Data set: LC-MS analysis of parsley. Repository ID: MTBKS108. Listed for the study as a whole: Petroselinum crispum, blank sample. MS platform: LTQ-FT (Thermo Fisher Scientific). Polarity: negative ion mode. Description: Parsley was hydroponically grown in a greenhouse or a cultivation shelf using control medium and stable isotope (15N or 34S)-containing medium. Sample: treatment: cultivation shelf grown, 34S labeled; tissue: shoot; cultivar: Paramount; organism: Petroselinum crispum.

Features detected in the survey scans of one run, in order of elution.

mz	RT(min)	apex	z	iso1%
616.754	10.76	1.1e5	-	-
1054.535	10.76	7.5e4	-	-
936.626	10.76	7.1e4	1	22
1052.536	10.76	6.3e4	1	26
952.599	10.76	6.2e4	1	36
1020.587	10.76	4.9e4	1	42
212.921	10.76	4.5e4	-	-
1036.561	10.76	4.2e4	1	46
888.607	10.76	3.6e4	-	-
1136.499	10.76	3.4e4	-	-
298.880	10.76	3.2e4	-	-
1104.549	10.76	3.2e4	-	-
804.646	10.76	2.8e4	-	-
602.778	10.76	2.7e4	-	-
972.570	10.76	2.7e4	-	-
759.669	10.76	2.6e4	1	77
1206.483	10.76	2.5e4	-	-
827.656	10.76	2.4e4	-	-
920.652	10.76	2.4e4	-	-
636.724	10.76	2.4e4	-	-
675.707	10.76	2.2e4	-	-
674.708	10.76	2.2e4	-	-
690.923	10.76	2.2e4	-	-
709.701	10.76	2.1e4	-	-
843.631	10.76	2.1e4	-	-
724.641	10.83	8.8e4	-	-
900.516	10.83	4.7e4	-	-
624.705	10.83	3.5e4	-	-
474.755	10.83	2.7e4	-	-
390.794	10.83	2.3e4	-	-
700.645	10.83	2.2e4	-	-
648.631	10.87	8.4e4	-	-
564.670	10.87	6.9e4	-	-
732.593	10.87	6.8e4	-	-
350.840	10.87	4.2e4	-	-
734.590	10.87	3.6e4	-	-
994.428	10.87	3.2e4	-	-
908.469	10.87	3.0e4	-	-
910.467	10.87	2.9e4	-	-
800.580	10.87	2.4e4	-	-
496.711	10.90	9.8e4	-	-
320.836	10.90	8.3e4	-	-
580.672	10.90	7.9e4	-	-
404.798	10.90	7.4e4	-	-
550.669	10.90	7.4e4	-	-
634.630	10.90	6.5e4	-	-
442.753	10.90	4.9e4	-	-
824.506	10.90	4.9e4	-	-
702.589	10.90	4.9e4	-	-
566.668	10.90	3.2e4	-	-
832.458	10.90	3.1e4	-	-
582.671	10.90	3.0e4	-	-
620.626	10.90	2.8e4	-	-
182.917	10.90	2.8e4	-	-
826.504	10.90	2.7e4	-	-
494.715	10.90	2.5e4	-	-
498.709	10.90	2.4e4	-	-
724.571	10.90	2.3e4	-	-
664.633	10.90	2.3e4	-	-
704.586	10.90	2.2e4	-	-
266.879	10.93	5.9e4	-	-
618.628	10.93	5.5e4	-	-
672.586	10.93	4.4e4	-	-
458.755	10.93	4.0e4	-	-
740.545	10.93	3.8e4	-	-
480.709	10.93	3.4e4	-	-
1000.382	10.93	3.3e4	-	-
358.792	10.93	3.3e4	-	-
756.547	10.93	2.9e4	-	-
794.503	10.93	2.7e4	-	-
548.673	10.93	2.4e4	-	-
632.657	10.93	2.3e4	-	-
796.500	10.93	2.2e4	-	-
526.715	10.97	5.9e4	-	-
304.834	10.97	3.8e4	-	-
650.630	10.97	3.4e4	-	-
716.619	10.97	2.9e4	-	-
992.430	10.97	2.9e4	-	-
616.684	10.97	2.6e4	-	-
690.930	10.97	2.6e4	-	-
1076.392	10.97	2.5e4	-	-
472.757	11.00	9.0e4	-	-
388.796	11.00	7.9e4	-	-
816.554	11.00	7.7e4	-	-
902.513	11.00	4.4e4	-	-
624.706	11.00	3.5e4	-	-
984.479	11.00	3.4e4	-	-
818.553	11.00	3.4e4	-	-
608.732	11.00	3.3e4	-	-
884.542	11.00	3.1e4	-	-
986.476	11.00	2.8e4	-	-
784.606	11.00	2.8e4	-	-
1070.438	11.00	2.7e4	-	-
868.567	11.00	2.6e4	-	-
968.506	11.00	2.5e4	-	-
870.565	11.00	2.4e4	-	-
556.718	11.03	1.2e5	-	-
640.679	11.03	1.2e5	-	-
724.641	11.03	9.9e4	-	-
808.602	11.03	8.9e4	-	-
892.563	11.03	7.2e4	-	-
642.678	11.03	6.5e4	-	-
976.525	11.03	5.9e4	-	-
810.600	11.03	5.7e4	-	-
726.638	11.03	5.7e4	-	-
894.561	11.03	5.6e4	-	-
1062.486	11.03	5.0e4	-	-
558.717	11.03	4.9e4	-	-
978.524	11.03	4.4e4	-	-
708.667	11.03	3.8e4	-	-
692.692	11.03	3.4e4	-	-
540.744	11.03	3.3e4	-	-
960.551	11.03	3.1e4	-	-
944.577	11.03	3.0e4	-	-
792.628	11.03	2.5e4	-	-
524.771	11.03	2.3e4	-	-
776.654	11.03	2.2e4	-	-
1028.539	11.03	2.2e4	-	-
212.920	11.07	4.2e4	-	-
1146.448	11.07	4.0e4	-	-
1060.488	11.07	3.8e4	-	-
1144.452	11.07	3.2e4	-	-
668.767	11.07	2.4e4	-	-
1230.408	11.07	2.2e4	-	-
784.676	11.11	8.3e4	1	32
868.637	11.11	7.9e4	1	23
1052.535	11.11	6.8e4	-	-
854.662	11.11	4.6e4	-	-
686.738	11.11	4.5e4	-	-
333.059	11.11	4.1e4	-	-
770.700	11.11	3.8e4	-	-
636.723	11.11	3.4e4	-	-
1136.497	11.11	3.3e4	-	-
348.896	11.11	3.2e4	-	-
1038.559	11.11	2.8e4	-	-
602.778	11.11	2.7e4	-	-
584.943	11.11	2.7e4	-	-
836.688	11.11	2.5e4	-	-
968.573	11.14	1.1e5	1	37
684.740	11.14	9.8e4	-	-
700.714	11.14	9.2e4	1	23
768.702	11.14	7.4e4	-	-
936.625	11.14	6.9e4	-	-
954.598	11.14	6.8e4	-	-
1054.534	11.14	6.7e4	-	-
532.792	11.14	6.5e4	-	-
594.868	11.14	6.0e4	-	-
952.599	11.14	5.5e4	1	41
510.906	11.14	5.1e4	-	-
888.606	11.14	4.8e4	-	-
1020.586	11.14	4.8e4	-	-
884.707	11.14	4.5e4	-	-
968.669	11.14	4.4e4	-	-
938.623	11.14	4.0e4	-	-
800.745	11.14	4.0e4	-	-
448.831	11.14	4.0e4	-	-
1052.629	11.14	4.0e4	-	-
426.945	11.14	3.9e4	-	-
716.784	11.14	3.8e4	-	-
1036.560	11.14	3.7e4	-	-
618.751	11.14	3.7e4	-	-
674.708	11.14	3.5e4	-	-
678.829	11.14	3.4e4	-	-
972.569	11.14	3.3e4	-	-
762.790	11.14	3.2e4	-	-
259.022	11.14	3.1e4	-	-
1104.547	11.14	3.0e4	-	-
759.668	11.14	3.0e4	-	-
1054.629	11.14	2.5e4	-	-
970.667	11.14	2.4e4	-	-
1122.519	11.14	2.4e4	-	-
1056.532	11.14	2.4e4	-	-
1120.521	11.14	2.2e4	-	-
843.629	11.14	2.1e4	-	-
565.047	11.18	1.2e5	-	-
616.753	11.18	9.4e4	-	-
852.664	11.18	7.3e4	-	-
600.780	11.18	6.9e4	-	-
382.841	11.18	6.6e4	-	-
516.818	11.18	6.4e4	-	-
603.003	11.18	4.5e4	-	-
1022.585	11.18	4.0e4	-	-
686.963	11.18	4.0e4	-	-
632.824	11.18	3.9e4	-	-
804.645	11.18	3.8e4	-	-
1138.496	11.18	3.8e4	-	-
432.857	11.18	3.5e4	-	-
758.669	11.18	3.5e4	-	-
1222.457	11.18	3.2e4	-	-
534.790	11.18	3.2e4	-	-
827.656	11.18	3.0e4	-	-
920.651	11.18	2.7e4	-	-
878.618	11.18	2.5e4	-	-
844.629	11.18	2.4e4	-	-
1106.545	11.18	2.3e4	-	-
789.646	11.21	3.4e4	-	-
364.870	11.21	3.1e4	-	-
502.505	11.21	2.7e4	-	-
1220.457	11.21	2.5e4	-	-
516.730	11.21	2.4e4	-	-
892.575	11.23	8.4e4	-	-
974.538	11.23	6.7e4	-	-
1058.501	11.23	6.5e4	-	-
808.613	11.23	6.5e4	-	-
858.629	11.23	3.3e4	-	-
858.587	11.27	8.7e4	-	-
959.690	11.27	7.7e4	-	-
602.736	11.27	6.3e4	-	-
686.696	11.27	5.5e4	-	-
264.892	11.27	5.4e4	-	-
614.157	11.27	5.0e4	-	-
518.840	11.27	4.7e4	-	-
1028.508	11.27	4.7e4	-	-
966.131	11.27	4.2e4	-	-
690.706	11.27	4.0e4	-	-
874.602	11.27	3.9e4	-	-
568.790	11.27	3.8e4	-	-
789.634	11.27	3.0e4	-	-
584.763	11.27	2.6e4	-	-
448.263	11.27	2.4e4	-	-
484.786	11.30	1.1e5	-	-
736.669	11.30	1.0e5	-	-
964.836	11.30	9.7e4	-	-
962.256	11.30	8.9e4	-	-
620.719	11.30	7.8e4	-	-
400.825	11.30	7.3e4	-	-
704.679	11.30	7.3e4	-	-
860.585	11.30	6.5e4	-	-
614.183	11.30	6.1e4	-	-
790.640	11.30	5.9e4	-	-
673.227	11.30	5.9e4	-	-
570.745	11.30	5.6e4	-	-
910.557	11.30	5.5e4	-	-
1026.509	11.30	5.4e4	-	-
690.662	11.30	5.3e4	-	-
738.667	11.30	5.2e4	-	-
776.623	11.30	4.8e4	-	-
842.613	11.30	4.5e4	-	-
316.863	11.30	4.4e4	-	-
674.488	11.30	4.4e4	-	-
826.639	11.30	4.4e4	-	-
758.651	11.30	4.2e4	-	-
672.691	11.30	4.1e4	-	-
561.637	11.30	3.7e4	-	-
560.762	11.30	3.6e4	-	-
845.085	11.30	3.5e4	-	-
434.813	11.30	3.4e4	-	-
519.589	11.30	3.4e4	2	71
742.677	11.30	3.2e4	-	-
502.512	11.30	3.1e4	-	-
486.784	11.30	3.1e4	-	-
606.703	11.30	2.9e4	-	-
960.972	11.30	2.5e4	-	-
564.722	11.30	2.4e4	-	-
844.611	11.30	2.1e4	-	-
432.815	11.34	1.1e5	-	-
519.215	11.34	9.8e4	-	-
517.721	11.34	9.5e4	-	-
562.076	11.34	8.5e4	-	-
348.853	11.34	8.1e4	-	-
747.096	11.34	7.6e4	-	-
516.977	11.34	7.6e4	-	-
967.430	11.34	7.5e4	-	-
774.626	11.34	7.5e4	-	-
654.707	11.34	7.0e4	-	-
942.548	11.34	6.9e4	-	-
944.547	11.34	5.4e4	-	-
826.598	11.34	5.2e4	-	-
706.679	11.34	4.8e4	-	-
483.724	11.34	4.6e4	-	-
1354.016	11.34	4.2e4	-	-
1343.904	11.34	3.8e4	-	-
310.898	11.34	3.7e4	-	-
774.667	11.34	3.7e4	-	-
622.717	11.34	2.9e4	-	-
480.816	11.34	2.9e4	-	-
958.564	11.34	2.9e4	-	-
751.778	11.34	2.8e4	-	-
620.761	11.34	2.5e4	-	-
926.574	11.34	2.4e4	-	-
448.542	11.34	2.3e4	-	-
1062.499	11.34	2.1e4	-	-
684.698	11.38	1.1e5	-	-
722.654	11.38	1.1e5	-	-
890.577	11.38	1.0e5	-	-
806.615	11.38	9.6e4	1	24
561.200	11.38	7.1e4	-	-
724.651	11.38	6.1e4	-	-
638.693	11.38	5.3e4	-	-
820.631	11.38	5.2e4	-	-
518.774	11.38	5.1e4	-	-
976.537	11.38	4.7e4	-	-
479.854	11.38	4.4e4	-	-
483.074	11.38	3.7e4	-	-
480.495	11.38	3.5e4	-	-
652.751	11.38	3.3e4	-	-
520.717	11.38	3.2e4	-	-
480.174	11.38	2.9e4	-	-
559.890	11.38	2.4e4	-	-
810.610	11.38	2.4e4	-	-
745.549	11.38	2.3e4	-	-
1026.551	11.38	2.3e4	-	-
640.691	11.38	2.3e4	-	-
481.781	11.38	2.2e4	-	-
610.572	11.41	5.5e4	-	-
1060.500	11.41	5.1e4	-	-
482.104	11.41	4.3e4	-	-
1180.418	11.41	2.9e4	-	-
1182.417	11.41	2.9e4	-	-
1129.420	11.41	2.6e4	-	-
212.921	11.44	7.9e4	-	-
616.753	11.44	5.5e4	-	-
517.597	11.44	2.7e4	-	-
517.349	11.44	2.6e4	-	-
449.944	11.44	2.3e4	-	-
706.659	11.48	1.2e5	-	-
790.621	11.48	1.0e5	-	-
792.619	11.48	9.8e4	-	-
370.815	11.48	4.8e4	-	-
520.215	11.48	4.1e4	-	-
758.671	11.48	3.4e4	-	-
844.632	11.48	3.4e4	-	-
456.773	11.48	3.2e4	-	-
676.708	11.48	3.1e4	-	-
1108.860	11.48	2.8e4	-	-
1126.468	11.48	2.4e4	-	-
1212.431	11.48	2.3e4	-	-
622.698	11.52	1.1e5	-	-
876.580	11.52	9.7e4	-	-
538.737	11.52	9.6e4	-	-
874.582	11.52	8.9e4	-	-
708.657	11.52	8.7e4	-	-
540.735	11.52	8.5e4	-	-
624.696	11.52	7.9e4	-	-
960.542	11.52	7.6e4	-	-
958.544	11.52	6.7e4	-	-
454.776	11.52	6.0e4	-	-
854.662	11.52	5.9e4	-	-
614.149	11.52	5.1e4	-	-
839.173	11.52	4.8e4	-	-
1044.503	11.52	4.6e4	-	-
671.970	11.52	4.3e4	-	-
794.616	11.52	4.2e4	-	-
518.467	11.52	4.1e4	-	-
552.740	11.52	3.9e4	-	-
1042.505	11.52	3.8e4	-	-
962.539	11.52	3.8e4	-	-
870.634	11.52	3.7e4	-	-
760.669	11.52	3.6e4	-	-
1105.447	11.52	3.5e4	-	-
878.578	11.52	3.4e4	-	-
562.515	11.52	3.2e4	-	-
928.593	11.52	3.0e4	-	-
520.341	11.52	3.0e4	-	-
710.655	11.52	2.9e4	-	-
286.853	11.52	2.8e4	-	-
345.464	11.52	2.6e4	-	-
611.610	11.52	2.5e4	-	-
1010.557	11.52	2.3e4	-	-
684.741	11.56	1.1e5	-	-
852.664	11.56	1.1e5	-	-
600.780	11.56	9.9e4	-	-
614.744	11.56	9.8e4	-	-
612.651	11.56	9.5e4	-	-
750.211	11.56	9.2e4	-	-
768.701	11.56	8.7e4	-	-
516.818	11.56	8.4e4	-	-
804.645	11.56	7.9e4	-	-
748.650	11.56	7.5e4	-	-
677.026	11.56	7.0e4	-	-
1124.129	11.56	7.0e4	-	-
936.625	11.56	6.7e4	-	-
720.684	11.56	6.2e4	-	-
972.570	11.56	6.1e4	-	-
481.137	11.56	6.0e4	-	-
1136.497	11.56	6.0e4	-	-
563.837	11.56	5.9e4	-	-
1122.376	11.56	5.5e4	-	-
784.675	11.56	5.5e4	-	-
298.880	11.56	5.3e4	-	-
1125.886	11.56	5.2e4	-	-
938.622	11.56	5.2e4	-	-
690.916	11.56	5.0e4	-	-
700.715	11.56	4.9e4	-	-
432.857	11.56	4.7e4	-	-
348.896	11.56	4.5e4	-	-
1022.586	11.56	4.5e4	-	-
602.778	11.56	4.3e4	-	-
868.638	11.56	4.2e4	-	-
952.598	11.56	4.1e4	-	-
1348.941	11.56	4.0e4	-	-
613.696	11.56	3.6e4	-	-
559.455	11.56	3.6e4	-	-
926.595	11.56	3.5e4	-	-
482.427	11.56	3.3e4	-	-
789.621	11.56	3.2e4	-	-
368.496	11.56	2.9e4	-	-
842.632	11.56	2.9e4	-	-
450.507	11.56	2.9e4	-	-
518.817	11.56	2.9e4	-	-
